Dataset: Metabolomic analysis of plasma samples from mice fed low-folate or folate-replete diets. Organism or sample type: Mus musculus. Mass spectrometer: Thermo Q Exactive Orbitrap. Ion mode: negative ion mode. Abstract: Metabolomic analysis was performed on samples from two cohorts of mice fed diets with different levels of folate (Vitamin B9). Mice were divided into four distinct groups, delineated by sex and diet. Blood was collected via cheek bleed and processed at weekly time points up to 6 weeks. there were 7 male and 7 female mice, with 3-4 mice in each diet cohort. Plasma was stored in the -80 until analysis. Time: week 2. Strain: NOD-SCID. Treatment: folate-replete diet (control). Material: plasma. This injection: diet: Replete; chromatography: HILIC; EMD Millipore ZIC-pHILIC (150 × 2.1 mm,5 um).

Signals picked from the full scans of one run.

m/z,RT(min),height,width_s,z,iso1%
303.125,8.92,7.0e4,6,-,-
420.177,8.92,6.5e4,8,-,-
248.974,8.92,5.7e4,77,-,-
178.816,8.92,5.4e4,14,-,-
158.127,8.92,4.5e4,21,-,-
155.060,8.94,2.3e5,12,-,-
162.077,8.94,1.9e5,9,-,-
152.996,8.94,1.3e5,10,-,-
112.052,8.94,1.2e5,18,-,-
367.137,8.94,9.9e4,14,-,-
680.248,8.94,8.3e4,7,-,-
378.074,8.94,8.1e4,45,-,-
214.018,8.94,6.2e4,20,-,-
367.069,8.94,5.7e4,25,-,-
149.010,8.94,5.5e4,17,-,-
367.289,8.94,4.8e4,22,-,-
132.039,8.94,4.2e4,25,-,-
177.041,8.96,3.0e5,15,-,-
334.127,8.96,2.8e5,10,-,-
316.117,8.96,2.3e5,12,-,-
411.166,8.96,2.2e5,8,-,-
436.160,8.96,1.5e5,12,-,-
554.213,8.96,1.0e5,8,-,-
78.959,8.96,1.0e5,9,-,-
264.161,8.96,9.1e4,30,-,-
271.103,8.96,7.7e4,5,-,-
166.039,8.96,5.9e4,6,-,-
167.012,8.96,5.7e4,8,-,-
131.055,8.96,5.6e4,9,-,-
328.118,8.98,4.0e5,10,-,-
125.900,8.98,3.7e5,7,-,-
226.049,8.98,2.7e5,9,-,-
137.036,8.98,1.8e5,12,-,-
212.066,8.98,1.3e5,12,-,-
341.151,8.98,1.2e5,12,-,-
154.069,8.98,1.1e5,8,-,-
161.010,8.98,9.7e4,24,-,-
302.102,8.98,8.3e4,9,-,-
221.033,8.98,6.5e4,18,-,-
145.999,8.98,5.1e4,6,-,-
188.021,9.00,2.8e5,12,-,-
283.114,9.00,2.2e5,8,-,-
164.072,9.00,1.2e5,32,-,-
571.151,9.00,9.7e4,7,-,-
190.018,9.00,8.8e4,15,-,-
987.024,9.00,7.9e4,12,-,-
187.062,9.00,7.2e4,96,-,-
91.778,9.00,6.1e4,32,-,-
346.128,9.00,5.4e4,12,-,-
342.112,9.00,5.4e4,17,-,-
269.212,9.00,4.9e4,21,-,-
187.042,9.00,4.2e4,7,-,-
352.094,9.02,4.1e5,10,-,-
439.150,9.02,3.7e5,12,1,24
385.117,9.02,1.9e5,27,-,-
986.913,9.02,9.8e4,8,-,-
191.068,9.02,7.5e4,16,-,-
393.103,9.02,6.6e4,25,-,-
384.120,9.02,6.5e4,25,-,-
124.040,9.02,5.3e4,32,-,-
520.157,9.02,5.2e4,15,-,-
183.103,9.02,5.1e4,35,-,-
100.041,9.02,4.8e4,23,-,-
118.041,9.02,4.3e4,21,-,-
91.029,9.02,4.2e4,12,-,-
217.038,9.04,3.3e5,20,-,-
310.115,9.04,2.6e5,10,-,-
343.138,9.04,1.0e5,12,-,-
140.072,9.04,1.0e5,17,-,-
563.166,9.04,9.3e4,8,-,-
299.026,9.04,8.1e4,10,-,-
185.155,9.04,6.3e4,34,-,-
90.971,9.04,6.1e4,14,-,-
189.077,9.04,4.1e4,7,-,-
93.001,9.04,3.6e4,13,-,-
138.020,9.05,1.1e5,218,-,-
224.066,9.05,8.7e4,14,-,-
894.591,9.05,6.1e4,38,-,-
316.152,9.05,4.2e4,9,-,-
793.540,9.05,4.2e4,7,-,-
92.048,9.07,3.8e5,10,-,-
83.014,9.07,1.5e5,18,-,-
141.019,9.07,9.1e4,7,-,-
239.060,9.07,7.1e4,24,-,-
268.104,9.07,6.6e4,9,-,-
211.084,9.07,5.7e4,13,-,-
323.099,9.07,5.7e4,7,-,-
125.001,9.07,5.6e4,16,-,-
257.034,9.07,3.9e4,10,-,-
215.025,9.09,4.0e5,16,-,-
176.045,9.09,2.2e5,18,-,-
125.018,9.09,1.2e5,9,-,-
216.810,9.09,7.4e4,21,-,-
222.805,9.09,5.7e4,14,-,-
215.044,9.11,4.5e5,20,-,-
463.094,9.11,1.9e5,16,1,22
217.022,9.11,1.6e5,9,-,-
218.811,9.11,1.1e5,14,-,-
139.985,9.11,1.1e5,17,-,-
278.982,9.11,1.1e5,17,-,-
284.034,9.11,7.7e4,17,-,-
86.033,9.11,6.6e4,14,-,-
169.087,9.11,5.5e4,62,-,-
215.812,9.11,5.2e4,12,-,-
650.142,9.11,4.9e4,8,-,-
187.042,9.11,4.3e4,7,-,-
144.046,9.11,3.8e4,8,-,-
533.153,9.11,3.5e4,8,-,-
75.009,9.13,1.9e5,37,-,-
215.019,9.13,1.9e5,15,-,-
275.000,9.13,1.8e5,17,-,-
255.823,9.13,1.1e5,14,-,-
215.050,9.13,1.1e5,14,-,-
218.807,9.13,1.0e5,14,-,-
294.014,9.13,9.1e4,12,-,-
544.158,9.13,6.2e4,8,-,-
141.092,9.13,5.5e4,17,-,-
218.041,9.13,5.4e4,15,-,-
77.970,9.13,4.8e4,10,-,-
213.078,9.13,4.3e4,9,-,-
73.030,9.15,2.1e5,24,-,-
176.826,9.15,1.5e5,10,-,-
214.073,9.15,1.3e5,8,-,-
390.145,9.15,1.0e5,14,-,-
303.234,9.15,1.0e5,50,-,-
303.922,9.15,9.3e4,7,-,-
123.057,9.15,8.2e4,39,-,-
633.135,9.15,7.2e4,20,-,-
167.837,9.15,6.8e4,7,-,-
245.115,9.15,6.5e4,18,-,-
116.973,9.15,6.4e4,17,-,-
217.812,9.15,6.2e4,16,-,-
219.809,9.15,5.3e4,8,-,-
462.098,9.15,5.0e4,7,-,-
309.083,9.15,3.8e4,8,-,-
163.050,9.15,3.5e4,13,-,-
174.829,9.17,2.9e5,10,-,-
149.046,9.17,2.4e5,14,-,-
83.014,9.17,2.1e5,6,-,-
141.017,9.17,1.7e5,9,-,-
205.053,9.17,1.7e5,27,-,-
72.993,9.17,1.6e5,12,-,-
239.023,9.17,1.5e5,14,-,-
118.981,9.17,1.5e5,15,-,-
220.808,9.17,1.2e5,14,-,-
215.119,9.17,1.2e5,14,-,-
269.088,9.17,1.0e5,16,-,-
324.118,9.17,9.7e4,9,-,-
169.834,9.17,9.6e4,6,-,-
185.056,9.17,8.8e4,17,-,-
887.920,9.17,7.2e4,9,-,-
127.021,9.17,7.1e4,10,-,-
339.898,9.17,6.0e4,7,-,-
465.305,9.17,5.4e4,28,-,-
201.039,9.17,4.5e4,6,-,-
201.802,9.17,4.2e4,9,-,-
114.056,9.19,2.6e5,58,-,-
153.017,9.19,1.7e5,10,-,-
257.820,9.19,1.3e5,9,-,-
148.991,9.19,1.1e5,14,-,-
401.076,9.19,8.7e4,18,-,-
116.929,9.19,8.5e4,16,-,-
221.013,9.19,7.9e4,20,-,-
341.896,9.19,7.1e4,6,-,-
204.056,9.19,4.3e4,17,-,-
222.809,9.19,3.6e4,9,-,-
125.025,9.21,2.3e5,22,-,-
314.100,9.21,1.5e5,14,-,-
347.076,9.21,1.5e5,18,-,-
97.030,9.21,1.3e5,31,-,-
247.130,9.21,1.1e5,12,-,-
265.020,9.21,7.3e4,20,-,-
84.009,9.21,4.9e4,60,-,-
849.610,9.21,4.9e4,63,-,-
857.524,9.21,4.8e4,12,-,-
123.009,9.21,4.5e4,34,-,-
444.087,9.23,3.0e5,27,-,-
239.065,9.23,2.7e5,8,-,-
300.121,9.23,2.5e5,12,-,-
147.066,9.23,1.5e5,5,-,-
249.047,9.23,9.0e4,5,-,-
331.125,9.23,8.1e4,5,-,-
553.163,9.23,5.0e4,10,-,-
523.061,9.23,4.9e4,7,-,-
215.093,9.23,4.8e4,77,-,-
229.072,9.23,3.9e4,12,-,-
554.160,9.25,3.4e5,24,-,-
535.157,9.25,3.0e5,8,-,-
367.087,9.25,1.4e5,31,-,-
227.065,9.25,1.2e5,9,-,-
534.160,9.25,9.4e4,8,-,-
280.926,9.25,8.5e4,7,-,-
334.106,9.25,6.8e4,10,-,-
470.083,9.25,6.2e4,15,-,-
184.062,9.25,6.1e4,22,-,-
548.060,9.25,6.0e4,8,-,-
329.098,9.25,5.2e4,7,-,-
242.052,9.25,4.8e4,8,-,-
807.016,9.25,4.7e4,9,-,-
367.294,9.25,3.9e4,9,-,-
